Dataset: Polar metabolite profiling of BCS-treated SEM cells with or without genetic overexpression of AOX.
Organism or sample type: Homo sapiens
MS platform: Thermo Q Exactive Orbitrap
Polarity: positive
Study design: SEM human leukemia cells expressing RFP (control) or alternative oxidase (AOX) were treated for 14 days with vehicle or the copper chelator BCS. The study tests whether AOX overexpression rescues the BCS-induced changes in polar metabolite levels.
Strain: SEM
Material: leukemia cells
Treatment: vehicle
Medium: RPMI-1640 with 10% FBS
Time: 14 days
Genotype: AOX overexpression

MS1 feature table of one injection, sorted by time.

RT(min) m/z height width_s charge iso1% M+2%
10.61 384.293 3.7e4 38 - - -
10.61 291.252 3.4e4 41 - - -
10.64 184.080 1.2e5 12 - - -
10.64 475.093 1.2e5 11 - - -
10.64 319.159 1.0e5 9 - - -
10.64 357.054 9.6e4 11 - - -
10.64 244.066 9.3e4 17 - - -
10.64 283.018 8.1e4 9 - - -
10.64 150.127 7.5e4 143 - - -
10.64 185.070 7.4e4 15 - - -
10.64 347.056 6.9e4 27 - - -
10.64 164.091 6.7e4 58 - - -
10.64 243.026 5.5e4 12 - - -
10.64 301.069 5.1e4 12 - - -
10.64 160.060 4.5e4 58 - - -
10.64 263.049 4.3e4 14 - - -
10.64 342.101 4.0e4 26 - - -
10.64 246.000 4.0e4 11 - - -
10.64 351.073 3.5e4 32 - - -
10.66 290.145 3.2e5 12 - - -
10.66 118.079 3.1e5 35 - - -
10.66 248.087 1.9e5 12 - - -
10.66 214.032 1.7e5 14 - - -
10.66 184.081 1.5e5 11 - - -
10.66 387.068 1.4e5 9 - - -
10.66 170.057 9.7e4 12 - - -
10.66 868.129 8.5e4 11 - - -
10.66 250.050 8.0e4 31 - - -
10.66 233.026 7.5e4 12 - - -
10.66 225.070 6.2e4 11 - - -
10.66 308.089 5.3e4 14 - - -
10.66 297.002 5.0e4 8 - - -
10.66 354.037 4.5e4 6 - - -
10.66 130.122 4.2e4 167 - - -
10.66 71.085 3.4e4 18 - - -
10.69 234.076 3.6e5 15 - - -
10.69 281.029 2.6e5 11 - - -
10.69 230.026 1.5e5 12 - - -
10.69 391.099 1.2e5 9 - - -
10.69 110.071 1.1e5 38 - - -
10.69 383.114 9.8e4 8 - - -
10.69 261.120 8.5e4 17 - - -
10.69 338.075 7.9e4 8 - - -
10.69 245.056 6.9e4 12 - - -
10.69 134.027 6.2e4 8 - - -
10.69 386.144 5.1e4 6 - - -
10.69 339.101 5.0e4 12 - - -
10.69 198.097 4.8e4 8 - - -
10.69 305.108 4.4e4 8 - - -
10.69 402.031 4.3e4 14 - - -
10.69 319.018 3.6e4 8 - - -
10.69 184.139 3.4e4 11 - - -
10.69 126.091 3.4e4 27 - - -
10.71 299.036 4.0e5 9 1 9 -
10.71 232.042 3.8e5 14 - - -
10.71 184.048 3.1e5 11 - - -
10.71 270.147 1.6e5 21 - - -
10.71 347.070 1.0e5 27 - - -
10.71 285.092 7.1e4 17 - - -
10.71 260.043 5.6e4 12 - - -
10.71 385.001 5.3e4 11 - - -
10.71 337.060 5.2e4 8 - - -
10.71 365.008 5.0e4 8 - - -
10.71 398.991 4.2e4 8 - - -
10.71 95.060 4.2e4 40 - - -
10.71 329.059 4.1e4 15 - - -
10.71 263.040 4.0e4 11 - - -
10.71 457.302 3.9e4 118 - - -
10.71 722.503 3.6e4 31 - - -
10.71 227.200 3.5e4 449 - - -
10.74 262.139 1.3e5 12 - - -
10.74 369.051 1.2e5 11 - - -
10.74 304.160 1.1e5 11 - - -
10.74 164.128 8.8e4 38 - - -
10.74 315.010 8.3e4 11 - - -
10.74 184.066 7.6e4 6 - - -
10.74 301.015 6.2e4 12 - - -
10.74 307.025 5.7e4 15 - - -
10.74 386.990 5.0e4 11 - - -
10.74 294.081 4.3e4 23 - - -
10.74 137.096 4.1e4 427 - - -
10.74 273.071 3.8e4 8 - - -
10.76 277.054 1.2e5 14 - - -
10.76 142.948 8.4e4 17 - - -
10.76 178.992 3.4e4 8 - - -
10.79 389.128 6.0e4 12 - - -
10.82 322.111 9.9e4 11 - - -
10.82 157.086 3.6e4 9 - - -
10.84 447.065 1.1e5 11 - - -
10.84 324.057 7.1e4 11 - - -
10.84 227.127 3.8e4 32 - - -
10.89 252.992 3.8e5 11 - - -
10.89 181.008 2.5e5 11 - - -
10.89 482.995 1.1e5 12 - - -
10.89 268.966 8.0e4 11 - - -
10.89 261.071 5.9e4 9 - - -
10.89 414.949 5.7e4 8 - - -
10.89 461.000 4.1e4 6 - - -
10.92 389.078 1.7e5 14 - - -
10.92 348.054 7.2e4 11 - - -
10.92 468.998 6.2e4 6 - - -
10.92 476.977 5.7e4 9 - - -
10.92 313.028 5.3e4 11 - - -
10.92 276.154 5.1e4 8 - - -
10.92 336.022 4.9e4 20 - - -
10.92 360.138 4.9e4 17 - - -
10.92 392.967 4.7e4 6 - - -
10.92 387.063 4.2e4 8 - - -
10.92 196.982 4.1e4 8 - - -
10.92 180.102 3.5e4 415 - - -
10.94 367.096 2.7e5 35 1 13 -
10.94 246.984 2.2e5 12 - - -
10.94 337.030 1.8e5 14 - - -
10.94 273.036 1.6e5 15 - - -
10.94 442.061 1.4e5 9 - - -
10.94 340.085 1.1e5 14 - - -
10.94 454.996 1.1e5 9 - - -
10.94 205.081 9.8e4 9 - - -
10.94 447.016 9.2e4 8 - - -
10.94 160.075 6.9e4 58 - - -
10.94 304.065 5.8e4 14 - - -
10.94 165.051 5.7e4 30 - - -
10.94 489.083 5.4e4 23 - - -
10.94 319.019 5.1e4 11 - - -
10.94 208.045 4.9e4 9 - - -
10.94 200.041 4.7e4 15 - - -
10.97 226.055 5.3e5 11 - - -
10.97 313.065 1.7e5 15 - - -
10.97 349.086 1.3e5 15 - - -
10.97 331.075 1.2e5 15 - - -
10.97 303.081 9.8e4 18 - - -
10.97 184.064 6.5e4 17 - - -
10.97 184.066 6.3e4 14 - - -
10.97 364.097 5.7e4 30 - - -
10.97 260.196 4.8e4 15 - - -
10.97 462.991 4.6e4 8 - - -
10.97 276.070 4.4e4 14 - - -
10.97 156.101 4.0e4 450 - - -
10.97 322.075 3.8e4 20 - - -
10.97 291.081 3.7e4 8 - - -
10.99 759.966 1.5e5 23 1 36 -
10.99 338.340 7.0e4 37 - - -
10.99 366.064 6.8e4 23 - - -
10.99 190.034 5.5e4 9 - - -
10.99 254.086 4.6e4 11 - - -
10.99 167.154 4.5e4 181 - - -
10.99 334.075 4.5e4 9 - - -
10.99 255.074 4.1e4 119 - - -
10.99 212.104 3.7e4 12 - - -
10.99 745.986 3.7e4 9 - - -
11.02 139.123 3.7e5 645 - - -
11.02 589.041 1.7e5 17 - - -
11.02 284.196 9.8e4 92 - - -
11.02 166.086 3.9e4 359 - - -
11.02 428.072 3.6e4 9 - - -
11.04 753.961 2.0e5 17 1 24 -
11.04 286.116 7.1e4 47 - - -
11.04 507.961 6.8e4 15 - - -
11.04 216.017 6.0e4 18 - - -
11.04 211.132 4.0e4 326 - - -
11.04 214.071 3.5e4 15 - - -
11.04 81.998 3.4e4 6 - - -
11.07 589.006 3.2e5 15 1 29 20
11.07 139.018 1.8e5 58 - - -
11.07 546.998 1.8e5 15 1 25 -
11.07 567.966 1.3e5 23 - - -
11.07 567.058 1.2e5 11 - - -
11.07 97.028 1.1e5 12 - - -
11.07 97.027 6.3e4 15 - - -
11.07 525.028 5.8e4 14 - - -
11.07 560.921 4.2e4 12 - - -
11.07 202.107 3.5e4 49 - - -
11.09 508.031 1.1e5 14 - - -
11.09 382.076 1.0e5 18 - - -
11.09 911.998 1.0e5 12 - - -
11.09 295.210 7.0e4 337 - - -
11.09 775.944 5.6e4 27 - - -
11.09 212.105 4.0e4 14 - - -
11.09 308.069 3.6e4 20 - - -
11.09 508.050 3.6e4 11 - - -
11.12 348.068 3.4e5 20 1 12 -
11.12 627.943 2.1e5 23 1 27 18
11.12 97.991 1.5e5 46 - - -
11.12 551.951 1.4e5 27 1 33 -
11.12 231.097 1.4e5 8 - - -
11.12 321.091 1.3e5 8 - - -
11.12 258.109 1.1e5 6 - - -
11.12 586.973 9.9e4 18 - - -
11.12 563.918 3.9e4 12 - - -
11.12 82.013 3.9e4 18 - - -
11.12 184.038 3.6e4 98 - - -
11.12 151.075 3.6e4 18 - - -
11.15 191.066 1.4e5 17 - - -
11.15 545.948 1.3e5 12 - - -
11.15 266.087 6.7e4 29 - - -
11.15 426.989 5.6e4 20 - - -
11.15 137.059 4.6e4 51 - - -
11.15 553.060 4.4e4 12 - - -
11.15 705.999 3.8e4 14 - - -
11.15 230.138 3.6e4 64 - - -
11.17 281.098 6.0e4 41 - - -
11.20 589.949 5.2e4 24 - - -
11.20 538.082 4.0e4 8 - - -
11.20 95.101 3.5e4 18 - - -
11.22 177.050 2.0e5 11 - - -
11.22 134.044 1.6e5 12 - - -
11.22 391.042 1.6e5 12 - - -
11.22 303.046 1.1e5 17 - - -
11.22 364.063 6.4e4 9 - - -
11.25 199.032 1.8e5 9 - - -
11.25 429.038 5.3e4 31 - - -
11.27 175.180 9.1e4 27 - - -
11.27 482.995 6.1e4 21 - - -
11.30 319.112 9.0e4 11 - - -
11.30 362.117 8.7e4 12 - - -
11.30 450.017 4.9e4 37 - - -
11.32 431.100 1.2e5 14 - - -
11.32 284.098 4.6e4 60 - - -
11.32 427.095 4.6e4 21 - - -
11.32 249.107 3.7e4 8 - - -
11.32 484.127 3.7e4 32 - - -
11.35 375.112 9.4e4 14 - - -
11.35 744.078 5.7e4 11 - - -
11.35 268.966 4.6e4 28 - - -
11.35 247.093 4.4e4 38 - - -
11.35 206.055 3.5e4 31 - - -
11.35 365.067 3.4e4 9 - - -
11.37 529.988 6.8e4 14 - - -
11.37 366.148 4.6e4 8 - - -
11.37 330.028 4.2e4 37 - - -
11.37 538.163 3.8e4 71 - - -
11.40 343.052 5.4e5 9 1 12 7
11.40 631.165 2.6e5 8 1 24 -
11.40 363.149 1.5e5 9 - - -
11.40 175.144 1.4e5 14 - - -
11.40 287.086 8.5e4 9 - - -
11.40 408.159 7.7e4 9 - - -
11.40 158.044 3.9e4 9 - - -
11.43 252.992 1.9e5 26 - - -
11.43 399.142 3.7e4 34 - - -
11.43 263.087 3.5e4 12 - - -
11.45 181.008 2.6e5 26 - - -
11.48 404.023 1.1e5 17 - - -
11.48 705.932 1.0e5 75 - - -
11.48 157.170 7.7e4 155 - - -
11.50 823.423 4.6e4 37 - - -
11.50 706.649 3.9e4 18 - - -
11.50 199.133 3.9e4 385 - - -
11.50 196.982 3.9e4 23 - - -
11.53 290.145 8.0e4 14 - - -
11.53 706.505 6.4e4 57 - - -
11.55 484.275 1.1e5 12 - - -
11.55 309.039 5.3e4 110 - - -
11.55 89.107 5.1e4 45 - - -
11.55 142.948 3.5e4 31 - - -
11.58 243.964 8.2e4 12 - - -
11.61 188.175 5.7e5 40 1 10 -
11.61 645.126 1.6e5 14 1 24 -
11.61 768.071 4.7e4 11 - - -
11.63 203.150 4.8e5 15 1 9 -
11.63 746.093 2.3e5 12 1 27 -
11.63 706.362 9.1e4 28 - - -
11.63 648.130 5.6e4 11 - - -
11.66 180.086 2.2e5 68 - - -
11.66 617.942 1.4e5 26 - - -
11.66 340.078 4.5e4 8 - - -
11.68 364.097 9.3e4 11 - - -
11.68 740.005 6.1e4 15 - - -
11.68 618.444 4.7e4 22 - - -
11.71 347.070 2.1e5 12 - - -
11.71 618.067 1.2e5 60 - - -
11.71 238.037 6.4e4 9 - - -
11.71 369.051 4.5e4 11 - - -
11.71 487.027 4.1e4 8 - - -
11.73 174.997 1.6e5 15 - - -
11.73 211.018 1.2e5 14 - - -
11.73 255.008 8.9e4 15 - - -
11.73 193.008 5.9e4 17 - - -
11.73 988.107 3.5e4 26 - - -
11.76 617.817 1.1e5 43 - - -
11.76 617.691 4.2e4 43 - - -
11.76 71.085 3.7e4 23 - - -
11.76 467.994 3.5e4 15 - - -
11.78 123.040 2.3e5 453 1 11 16
11.78 164.067 1.7e5 403 - - -
11.78 366.064 5.8e4 14 - - -
11.78 211.002 4.5e4 11 - - -
11.78 82.013 4.0e4 52 - - -
11.81 195.025 1.3e5 12 - - -
11.81 616.156 9.9e4 15 - - -
11.81 635.136 4.9e4 11 - - -
11.81 156.990 4.3e4 20 - - -
11.81 236.051 4.2e4 11 - - -
11.81 247.055 3.6e4 8 - - -
11.84 613.153 3.1e5 15 1 24 12
11.84 590.087 9.8e4 12 - - -
11.84 146.165 5.9e4 38 - - -
11.84 134.966 5.1e4 12 - - -
11.84 259.092 4.9e4 9 - - -
11.86 164.103 4.2e5 18 - - -
11.86 619.160 3.1e5 11 1 22 -
11.86 277.102 1.5e5 11 - - -
11.86 248.076 8.0e4 12 - - -
11.86 208.092 6.3e4 15 - - -
11.86 205.154 4.6e4 9 - - -
11.86 641.145 3.5e4 8 - - -
11.89 454.095 1.6e5 9 - - -
11.89 410.071 5.7e4 20 - - -
11.89 278.086 4.8e4 15 - - -
11.89 184.108 4.6e4 46 - - -
11.89 308.089 3.4e4 23 - - -
11.91 322.075 3.1e5 12 1 14 -
11.91 706.219 1.1e5 61 - - -
11.91 427.085 3.9e4 11 - - -
11.94 319.075 4.9e5 11 1 11 -
11.94 263.087 2.5e5 12 1 12 -
11.94 428.081 1.5e5 14 - - -
11.94 245.076 1.1e5 12 - - -
11.94 164.920 5.1e4 14 - - -
11.96 249.071 1.6e5 12 - - -
11.96 142.938 1.5e5 12 - - -
11.96 618.192 1.2e5 20 - - -
11.99 215.081 6.0e4 9 - - -
11.99 710.643 5.2e4 48 - - -
11.99 262.887 5.1e4 9 - - -
11.99 296.044 3.8e4 58 - - -
12.01 621.933 7.6e4 8 - - -
12.01 143.039 3.6e4 57 - - -
12.04 364.097 1.4e5 12 - - -
12.04 528.940 8.5e4 20 - - -
12.04 621.312 7.6e4 18 - - -
12.04 830.670 6.7e4 23 - - -
12.04 365.080 4.8e4 11 - - -
12.04 566.921 4.1e4 20 - - -
12.04 466.011 3.7e4 20 - - -
12.07 547.971 4.2e5 17 1 26 17
12.07 384.075 3.6e5 14 1 15 -
12.07 506.957 2.4e5 26 - - -
12.07 444.029 2.2e5 25 - - -
12.07 523.970 1.8e5 17 1 23 -
12.07 563.945 1.1e5 17 - - -
12.07 710.500 8.1e4 28 - - -
12.07 528.925 8.1e4 15 1 35 -
12.07 97.028 7.5e4 14 - - -
12.07 524.954 7.0e4 17 - - -
12.07 412.106 6.9e4 11 - - -
12.07 990.909 6.1e4 12 - - -
12.07 97.026 5.9e4 14 - - -
12.07 561.965 5.0e4 15 - - -
12.07 522.929 4.1e4 11 - - -
12.09 705.788 5.6e4 17 - - -
12.09 340.061 4.3e4 11 - - -
12.09 422.034 3.7e4 21 - - -
12.09 618.444 3.7e4 26 - - -
12.09 604.920 3.6e4 15 - - -
12.12 710.214 2.4e5 41 - - -
12.12 389.031 2.2e5 14 1 14 -
12.12 370.095 1.1e5 12 1 30 -
12.12 405.005 7.7e4 15 - - -
12.12 621.563 6.8e4 12 - - -
12.12 522.922 4.8e4 14 - - -
12.12 569.950 4.1e4 21 - - -
12.12 176.994 4.0e4 9 - - -
12.12 621.062 3.8e4 11 - - -
12.14 310.007 1.0e5 12 - - -
12.14 417.967 8.6e4 17 - - -
12.14 292.981 7.1e4 12 - - -
12.14 375.051 5.1e4 9 - - -
12.14 830.419 4.6e4 26 - - -
12.14 416.984 4.1e4 34 - - -
12.14 314.963 3.7e4 9 - - -
12.17 256.029 1.2e5 12 - - -
12.17 698.964 5.0e4 9 - - -
12.17 289.979 4.5e4 12 - - -
12.19 297.055 1.3e5 12 - - -
12.19 175.180 8.6e4 60 - - -
12.19 621.438 5.3e4 52 - - -
12.19 372.033 4.3e4 18 - - -
12.19 341.001 4.3e4 28 - - -
12.22 709.928 2.8e5 52 - - -
12.22 236.998 9.1e4 12 - - -
12.22 709.641 8.4e4 46 - - -
12.22 621.187 5.6e4 43 2 78 -
12.22 264.071 3.9e4 12 - - -
12.24 710.071 2.8e5 68 - - -
12.24 709.784 2.4e5 55 - - -
12.24 710.357 1.5e5 44 - - -
12.24 706.076 1.3e5 69 - - -
12.24 988.307 4.8e4 15 - - -
12.24 455.022 4.6e4 15 - - -
12.24 435.977 4.4e4 17 - - -
12.24 89.079 3.9e4 455 - - -
12.27 215.016 4.0e5 14 1 8 -
12.27 176.139 1.0e5 17 - - -
12.27 230.989 4.7e4 11 - - -
12.27 340.026 4.1e4 11 - - -
12.27 313.174 4.1e4 226 - - -
12.27 210.100 3.8e4 86 - - -
12.27 232.042 3.5e4 17 - - -
12.30 606.082 1.1e5 12 - - -
